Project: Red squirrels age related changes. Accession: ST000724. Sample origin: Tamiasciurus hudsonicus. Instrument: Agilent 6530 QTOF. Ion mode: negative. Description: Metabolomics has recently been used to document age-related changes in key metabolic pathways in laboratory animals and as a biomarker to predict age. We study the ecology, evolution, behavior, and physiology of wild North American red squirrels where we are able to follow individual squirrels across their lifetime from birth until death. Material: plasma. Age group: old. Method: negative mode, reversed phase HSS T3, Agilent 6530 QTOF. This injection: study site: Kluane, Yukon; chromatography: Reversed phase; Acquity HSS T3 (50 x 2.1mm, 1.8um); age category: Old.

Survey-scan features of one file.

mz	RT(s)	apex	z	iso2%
419.221	1169	4.7e3	1	-
621.327	1169	3.0e3	-	-
429.250	1169	7.6e3	-	-
333.207	1169	6.6e3	1	-
620.321	1169	3.9e3	-	-
242.948	1169	1.8e3	-	-
523.326	1170	1.5e3	1	-
431.267	1170	3.9e3	1	-
421.231	1170	2.9e3	-	-
405.265	1171	8.4e3	1	8
451.269	1171	1.7e3	1	-
627.375	1172	2.5e3	-	-
554.310	1173	2.1e3	1	-
625.357	1173	1.9e3	1	-
248.961	1173	1.7e3	-	-
431.187	1174	3.0e3	-	-
441.218	1174	2.7e3	-	-
280.622	1174	1.5e3	-	-
556.326	1174	7.7e3	1	7
313.238	1174	5.0e3	1	-
335.222	1175	4.9e3	1	-
611.342	1176	3.6e3	1	-
637.357	1176	2.0e3	1	-
249.151	1176	1.5e3	-	-
215.165	1177	6.1e3	1	-
610.336	1177	2.8e3	-	-
521.244	1177	1.6e3	1	-
379.215	1177	1.6e3	-	-
349.203	1178	5.8e3	1	-
301.201	1178	1.7e3	-	-
289.122	1178	1.6e3	-	-
347.197	1178	1.5e3	-	-
646.298	1180	3.1e3	1	-
568.282	1181	6.2e3	-	-
995.657	1181	1.6e3	1	-
611.365	1182	1.9e3	-	-
242.948	1182	1.6e3	-	-
620.321	1183	5.0e3	1	-
313.238	1184	4.6e3	1	-
345.182	1184	3.3e3	1	-
